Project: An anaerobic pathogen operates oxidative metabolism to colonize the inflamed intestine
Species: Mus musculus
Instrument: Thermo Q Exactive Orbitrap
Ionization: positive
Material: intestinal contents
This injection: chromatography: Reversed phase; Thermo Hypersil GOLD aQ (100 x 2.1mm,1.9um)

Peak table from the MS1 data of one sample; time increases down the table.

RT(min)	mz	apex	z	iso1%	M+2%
6.74	426.2584	9.9e5	2	44	-
6.74	492.2025	8.4e5	-	-	-
6.74	514.1846	8.4e5	-	-	-
6.75	246.1018	3.0e6	-	-	-
6.77	118.0862	1.8e6	-	-	-
6.77	225.1123	1.4e6	1	14	-
6.77	207.1018	7.7e5	1	12	-
6.77	243.1229	8.8e5	1	17	-
6.77	265.1048	7.9e5	1	13	-
6.77	260.1494	7.6e5	1	17	-
6.80	118.0862	1.7e6	-	-	-
6.80	506.7933	8.0e5	2	53	-
6.81	234.1491	1.7e6	1	17	-
6.82	239.1392	1.0e6	1	12	-
6.83	346.1973	1.1e6	1	19	-
6.87	211.1331	1.4e6	1	13	-
6.88	193.1225	1.6e6	1	14	-
6.88	218.1025	9.5e5	1	9	-
6.92	247.1330	1.5e6	1	16	-
6.92	282.1700	3.3e6	1	17	-
6.92	679.8673	2.5e6	2	62	-
6.92	305.1359	2.1e6	1	17	-
6.92	328.2118	1.5e6	1	16	-
6.92	529.2798	1.1e6	1	28	-
6.92	565.3009	7.7e5	1	43	6
6.93	315.1662	2.7e6	1	16	-
6.93	328.2230	9.7e5	1	17	-
6.93	83.0609	7.7e5	-	-	-
6.94	118.0862	1.8e6	-	-	-
6.94	565.1555	8.6e5	1	35	-
6.97	664.8623	1.0e6	2	70	-
6.98	359.1820	8.5e5	2	29	-
6.99	321.1480	1.4e6	1	15	5
7.00	501.7771	9.4e5	2	48	-
7.01	111.1168	2.4e6	1	9	-
7.01	246.1702	1.0e6	1	13	-
7.01	211.1330	8.6e5	1	17	-
7.02	118.0862	1.7e6	-	-	-
7.03	565.1556	1.4e6	1	24	-
7.03	189.1487	8.0e5	1	11	-
7.04	576.2813	9.8e5	1	27	-
7.06	375.1301	7.5e5	1	22	-
7.06	118.0862	1.7e6	-	-	-
7.07	447.2452	1.5e6	1	20	3
7.10	245.1862	4.4e6	1	13	-
7.10	118.0863	1.7e6	-	-	-
7.11	444.2819	1.2e6	1	19	-
7.13	685.3756	2.3e6	2	76	-
7.14	118.0862	1.7e6	-	-	-
7.15	515.3191	9.3e5	1	24	-
7.16	193.1225	3.9e6	1	16	1
7.16	246.1701	3.2e6	1	14	-
7.17	620.8541	7.8e5	2	63	-
7.17	211.1330	6.0e6	1	12	1
7.17	251.1254	9.6e5	1	12	-
7.17	133.1012	8.4e5	1	10	-
7.17	228.1596	8.1e5	1	15	-
7.18	146.0601	3.4e6	-	-	-
7.19	360.2127	9.6e5	1	21	-
7.20	495.7719	4.1e6	2	51	-
7.20	248.1143	1.3e6	1	14	6
7.21	435.2582	2.2e6	2	44	-
7.21	405.1056	1.2e6	-	-	-
7.21	174.0551	4.1e6	1	10	-
7.21	460.2766	1.0e6	1	23	-
7.22	566.7489	8.8e5	2	59	-
7.23	83.0609	8.0e5	-	-	-
7.24	330.2387	2.5e6	1	17	-
7.24	118.0862	1.9e6	-	-	-
7.25	83.0609	9.6e5	-	-	-
7.25	279.1704	2.3e6	1	14	-
7.25	401.2346	8.6e5	2	56	-
7.26	692.3833	1.3e6	2	77	-
7.28	118.0862	1.7e6	-	-	-
7.29	118.0862	1.7e6	-	-	-
7.29	565.1555	1.4e6	1	31	-
7.36	409.7346	3.6e6	2	41	-
7.36	818.4618	7.7e5	1	40	11
7.36	460.2766	1.7e6	2	47	-
7.39	209.1173	3.3e6	-	-	-
7.39	227.1278	1.4e6	1	16	-
7.39	85.0846	9.2e5	-	-	-
7.40	382.1495	2.1e6	1	20	4
7.40	610.8171	1.8e6	2	60	-
7.40	458.2649	1.7e6	1	28	-
7.41	689.3828	7.4e5	1	32	-
7.41	118.0862	1.8e6	-	-	-
7.41	83.0609	8.5e5	-	-	-
7.42	316.1213	1.2e6	1	18	6
7.44	247.1442	3.0e6	1	5	-
7.44	241.1071	9.9e5	1	12	-
7.45	85.0846	8.9e5	-	-	-
7.46	83.0609	8.4e5	-	-	-
7.46	399.7109	8.0e5	2	42	-
7.47	247.6459	9.0e5	-	-	-
7.47	365.7159	7.7e5	2	44	-
7.47	118.0862	1.8e6	-	-	-
7.47	349.1506	1.6e6	1	18	-
7.47	338.1709	8.9e5	1	18	-
7.50	249.1098	1.8e6	1	14	-
7.50	272.1856	1.4e6	1	15	-
7.50	244.1544	1.1e6	-	-	-
7.53	417.2351	4.1e6	2	44	-
7.53	315.1663	8.1e5	1	18	-
7.58	550.8067	8.3e5	2	54	-
7.59	118.0862	2.0e6	-	-	-
7.60	183.0918	1.1e6	1	9	-
7.60	83.0609	8.9e5	-	-	-
7.60	439.1841	5.7e6	1	22	-
7.60	462.2599	5.2e6	1	28	4
7.60	380.1340	8.6e5	1	18	-
7.61	410.2273	1.9e6	2	43	-
7.62	258.2065	3.3e6	1	16	-
7.65	428.2745	1.2e6	2	43	-
7.67	279.1705	2.3e6	1	17	-
7.67	330.2388	1.2e6	1	18	-
7.72	275.8387	8.4e5	3	38	-
7.74	83.0609	1.1e6	1	8	-
7.74	464.2520	1.5e6	1	26	-
7.74	883.5326	1.3e6	1	56	-
7.74	110.5654	7.8e5	-	-	-
7.74	221.6387	7.5e6	2	25	-
7.75	118.0862	1.9e6	-	-	-
7.78	354.2080	1.2e6	2	33	-
7.80	118.0862	1.7e6	-	-	-
7.82	258.2066	9.2e5	1	14	-
7.83	565.1556	1.8e6	1	27	6
7.83	252.0868	1.1e6	-	-	-
7.84	272.1130	8.1e5	1	14	-
7.84	356.2055	1.5e6	2	34	-
7.85	252.0868	1.7e6	1	13	-
7.88	555.2520	6.3e6	1	24	8
7.88	577.2339	4.2e6	1	23	7
7.88	437.2651	1.9e6	2	45	-
7.88	83.0609	9.1e5	-	-	-
7.89	118.0862	1.8e6	-	-	-
7.91	637.8225	1.3e6	2	63	-
7.91	695.3360	9.9e5	2	74	-
7.91	413.1742	9.0e5	1	22	-
7.91	349.1507	1.0e6	1	16	-
7.93	359.2289	8.4e5	-	-	-
7.94	321.2174	9.0e5	1	17	-
7.94	211.1330	7.7e5	1	13	-
7.98	207.1381	8.1e5	-	-	-
8.00	118.0862	1.8e6	-	-	-
8.00	207.1381	8.9e5	1	15	-
8.02	459.1796	3.7e6	1	22	4
8.02	118.0862	1.7e6	-	-	-
8.02	316.2231	9.5e5	1	16	-
8.02	481.1617	1.7e6	1	25	5
8.02	83.0609	9.2e5	-	-	-
8.03	667.3637	1.8e6	1	31	7
8.03	472.2808	1.3e6	1	30	3
8.03	374.2285	7.5e5	1	23	-
8.03	297.1446	1.7e6	1	14	-
8.03	323.1945	1.4e6	2	33	-
8.04	311.8554	9.8e5	3	59	-
8.04	467.2797	1.1e6	2	50	-
8.05	332.2180	8.7e5	1	15	-
8.05	74.0964	7.9e5	-	-	-
8.09	118.0862	1.8e6	-	-	-
8.11	302.2076	1.4e6	1	17	-
8.11	279.1705	1.9e6	1	15	-
8.15	366.1813	7.9e5	1	23	-
8.15	442.2702	1.7e6	1	25	7
8.15	541.3387	7.9e5	1	31	7
8.18	118.0862	1.8e6	-	-	-
8.20	266.1388	8.0e5	1	16	-
8.23	338.7234	1.5e6	2	37	-
8.23	279.1704	1.2e6	1	17	-
8.25	591.0432	1.0e6	1	6	-
8.25	590.7925	9.3e5	2	80	-
8.26	393.7398	7.9e5	2	39	-
8.27	457.7691	8.4e5	2	47	-
8.28	118.0862	1.8e6	-	-	-
8.29	417.2352	7.7e5	2	45	-
8.30	83.0609	8.4e5	-	-	-
8.30	374.2288	8.1e5	1	18	10
8.30	74.0964	7.6e5	-	-	-
8.31	118.0862	1.8e6	-	-	-
8.31	325.1759	7.6e5	1	19	-
8.32	323.1603	7.7e5	1	23	-
8.34	162.0551	1.4e6	1	10	-
8.35	118.0862	1.7e6	-	-	-
8.37	697.8167	8.0e5	2	78	-
8.38	706.3300	8.2e5	2	71	-
8.38	438.2390	9.3e5	-	-	-
8.38	332.2181	1.4e6	1	17	2
8.40	118.0862	1.8e6	-	-	-
8.44	323.1602	1.3e6	1	16	-
8.45	118.0862	1.8e6	-	-	-
8.45	455.9753	1.3e6	-	-	-
8.45	455.7246	1.1e6	2	57	-
8.46	607.2971	1.1e6	3	105	-
8.47	344.2544	8.1e5	1	18	-
8.49	588.3029	8.6e5	1	32	6
8.49	373.2445	7.9e5	1	18	-
8.50	446.2650	4.6e6	1	26	4
8.50	423.1890	3.2e6	-	-	-
8.50	118.0862	1.9e6	-	-	-
